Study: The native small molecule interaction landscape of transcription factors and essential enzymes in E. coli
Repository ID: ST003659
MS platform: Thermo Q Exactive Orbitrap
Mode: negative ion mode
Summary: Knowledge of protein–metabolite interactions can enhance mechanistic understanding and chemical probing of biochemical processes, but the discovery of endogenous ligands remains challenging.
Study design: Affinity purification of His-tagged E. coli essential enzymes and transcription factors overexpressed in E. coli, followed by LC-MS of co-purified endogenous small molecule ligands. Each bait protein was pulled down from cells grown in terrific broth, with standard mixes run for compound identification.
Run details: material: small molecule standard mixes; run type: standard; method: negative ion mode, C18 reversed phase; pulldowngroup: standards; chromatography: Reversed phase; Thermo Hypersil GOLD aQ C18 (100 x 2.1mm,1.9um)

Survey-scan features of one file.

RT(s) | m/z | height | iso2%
256 | 508.839 | 5.1e4 | -
256 | 589.832 | 4.9e4 | -
256 | 367.231 | 4.2e4 | -
257 | 639.021 | 1.1e5 | -
257 | 194.081 | 1.1e5 | -
257 | 471.100 | 8.9e4 | -
257 | 203.143 | 6.3e4 | -
257 | 670.994 | 5.1e4 | -
258 | 607.068 | 9.9e4 | -
258 | 451.113 | 7.7e4 | -
258 | 581.070 | 7.7e4 | -
258 | 417.181 | 7.4e4 | -
258 | 457.084 | 7.3e4 | -
258 | 179.034 | 6.9e4 | -
258 | 579.072 | 5.6e4 | -
258 | 325.201 | 5.2e4 | -
258 | 236.932 | 5.2e4 | -
259 | 459.112 | 1.1e5 | -
259 | 249.149 | 9.5e4 | -
259 | 411.095 | 9.1e4 | -
259 | 480.892 | 8.1e4 | -
259 | 231.138 | 7.8e4 | -
259 | 637.061 | 7.3e4 | -
259 | 207.011 | 6.1e4 | -
259 | 215.113 | 4.7e4 | -
259 | 220.955 | 4.6e4 | -
260 | 596.053 | 1.1e5 | -
260 | 205.159 | 1.1e5 | -
260 | 231.985 | 9.9e4 | -
260 | 543.069 | 9.0e4 | -
260 | 443.104 | 8.1e4 | -
260 | 253.180 | 7.9e4 | -
260 | 234.992 | 7.6e4 | -
260 | 480.110 | 7.4e4 | -
260 | 595.050 | 6.7e4 | -
260 | 635.062 | 6.4e4 | -
260 | 218.030 | 1.1e5 | -
260 | 315.145 | 1.1e5 | -
260 | 463.131 | 1.1e5 | -
260 | 465.128 | 1.0e5 | -
260 | 524.083 | 8.2e4 | -
260 | 481.096 | 7.9e4 | -
260 | 225.149 | 7.4e4 | -
260 | 590.792 | 7.3e4 | -
260 | 318.968 | 6.5e4 | -
260 | 655.016 | 6.1e4 | -
260 | 431.227 | 5.9e4 | -
261 | 454.843 | 1.1e5 | -
261 | 219.027 | 1.0e5 | -
261 | 260.983 | 7.9e4 | -
261 | 295.118 | 7.3e4 | -
261 | 606.805 | 6.0e4 | -
261 | 605.810 | 4.9e4 | -
262 | 567.226 | 6.7e4 | -
262 | 327.217 | 6.3e4 | -
262 | 390.881 | 5.6e4 | -
263 | 227.201 | 6.4e4 | -
264 | 293.107 | 1.2e5 | -
264 | 271.103 | 1.1e5 | -
264 | 433.083 | 1.1e5 | -
264 | 579.019 | 1.1e5 | -
264 | 257.212 | 1.0e5 | -
264 | 405.089 | 1.0e5 | -
264 | 421.102 | 9.8e4 | -
264 | 414.901 | 9.6e4 | -
264 | 369.086 | 9.5e4 | -
264 | 594.997 | 9.0e4 | -
264 | 399.079 | 7.5e4 | -
264 | 369.979 | 4.9e4 | -
265 | 190.971 | 6.2e4 | -
265 | 273.111 | 6.0e4 | -
266 | 447.858 | 6.5e4 | -
268 | 307.191 | 5.3e4 | -
268 | 256.910 | 4.6e4 | -
269 | 610.803 | 6.1e4 | -
269 | 192.948 | 5.1e4 | -
269 | 564.813 | 4.6e4 | -
269 | 492.878 | 4.4e4 | -
270 | 313.078 | 1.0e5 | -
270 | 472.852 | 7.3e4 | -
270 | 357.155 | 6.7e4 | -
270 | 325.129 | 4.8e4 | -
271 | 432.876 | 8.3e4 | -
271 | 253.144 | 8.2e4 | -
271 | 426.848 | 7.8e4 | -
271 | 295.228 | 4.5e4 | -
271 | 182.963 | 4.2e4 | -
272 | 494.806 | 8.7e4 | -
272 | 355.249 | 5.8e4 | -
272 | 270.215 | 4.7e4 | -
272 | 192.933 | 4.2e4 | -
273 | 271.191 | 6.3e4 | -
273 | 393.899 | 5.8e4 | -
273 | 466.864 | 5.5e4 | -
273 | 379.885 | 5.2e4 | -
273 | 250.912 | 4.8e4 | -
273 | 352.883 | 4.1e4 | -
273 | 217.969 | 3.8e4 | -
274 | 494.859 | 8.6e4 | -
274 | 329.233 | 7.5e4 | -
274 | 298.942 | 6.8e4 | -
274 | 364.937 | 5.0e4 | -
274 | 790.741 | 4.3e4 | -
274 | 522.836 | 3.9e4 | -
275 | 566.811 | 6.9e4 | -
275 | 382.894 | 6.8e4 | -
275 | 353.270 | 5.6e4 | -
275 | 491.832 | 4.8e4 | -
275 | 506.838 | 4.2e4 | -
276 | 562.852 | 5.2e4 | -
276 | 806.719 | 4.8e4 | -
276 | 606.770 | 8.3e4 | -
277 | 456.841 | 8.0e4 | -
277 | 267.196 | 7.0e4 | -
277 | 313.165 | 5.6e4 | -
277 | 384.854 | 4.7e4 | -
277 | 312.904 | 4.4e4 | -
278 | 387.133 | 6.5e4 | -
278 | 329.160 | 4.9e4 | -
279 | 500.018 | 1.1e5 | -
279 | 690.795 | 8.1e4 | -
279 | 308.078 | 5.9e4 | -
279 | 461.873 | 5.2e4 | -
279 | 578.809 | 5.2e4 | -
280 | 484.041 | 8.1e4 | -
280 | 233.947 | 6.5e4 | -
280 | 438.035 | 5.6e4 | -
280 | 454.084 | 5.2e4 | -
280 | 580.790 | 5.2e4 | -
281 | 594.806 | 1.1e5 | -
281 | 620.784 | 1.0e5 | -
281 | 285.207 | 9.4e4 | -
281 | 534.818 | 9.0e4 | -
281 | 608.785 | 8.9e4 | -
281 | 570.822 | 5.7e4 | -
281 | 664.832 | 5.2e4 | -
281 | 586.798 | 4.8e4 | -
282 | 431.054 | 8.0e4 | -
282 | 285.119 | 7.9e4 | -
282 | 610.801 | 5.8e4 | -
282 | 403.060 | 5.7e4 | -
282 | 357.192 | 3.9e4 | -
283 | 606.804 | 7.4e4 | -
283 | 736.783 | 6.6e4 | -
283 | 676.760 | 5.9e4 | -
283 | 508.873 | 5.3e4 | -
283 | 327.180 | 5.1e4 | -
283 | 346.998 | 5.0e4 | -
283 | 415.077 | 4.6e4 | -
283 | 168.962 | 4.6e4 | -
283 | 318.967 | 4.1e4 | -
284 | 504.861 | 1.0e5 | -
284 | 562.832 | 1.0e5 | -
284 | 236.932 | 7.1e4 | -
284 | 358.921 | 6.8e4 | -
284 | 258.943 | 5.1e4 | -
285 | 578.830 | 1.0e5 | -
285 | 704.808 | 6.8e4 | -
285 | 530.879 | 6.5e4 | -
285 | 339.254 | 6.5e4 | -
285 | 197.154 | 6.5e4 | -
285 | 468.858 | 6.4e4 | -
285 | 450.902 | 5.6e4 | -
285 | 600.778 | 5.6e4 | -
285 | 396.903 | 5.5e4 | -
285 | 261.954 | 5.3e4 | -
285 | 516.862 | 5.3e4 | -
285 | 175.016 | 5.0e4 | -
285 | 605.829 | 4.6e4 | -
285 | 520.892 | 4.2e4 | -
285 | 220.955 | 3.9e4 | -
286 | 380.878 | 9.7e4 | -
286 | 214.948 | 4.4e4 | -
287 | 236.940 | 5.3e4 | -
287 | 537.836 | 4.8e4 | -
287 | 635.841 | 4.6e4 | -
287 | 242.176 | 4.2e4 | -
288 | 484.835 | 6.2e4 | -
288 | 577.814 | 4.8e4 | -
288 | 292.938 | 4.4e4 | -
289 | 590.847 | 5.6e4 | -
289 | 559.875 | 4.2e4 | -
290 | 592.789 | 8.3e4 | -
290 | 540.810 | 8.1e4 | -
291 | 580.826 | 5.3e4 | -
291 | 382.875 | 4.6e4 | -
292 | 584.800 | 9.1e4 | -
292 | 509.857 | 5.8e4 | -
292 | 764.778 | 5.5e4 | -
292 | 315.254 | 5.5e4 | -
292 | 724.766 | 5.3e4 | -
292 | 433.846 | 4.9e4 | -
292 | 624.797 | 4.6e4 | -
292 | 369.980 | 4.5e4 | -
293 | 506.859 | 5.9e4 | -
293 | 818.736 | 5.5e4 | -
293 | 364.937 | 5.3e4 | -
294 | 355.285 | 8.8e4 | -
294 | 538.831 | 6.5e4 | -
294 | 298.156 | 4.5e4 | -
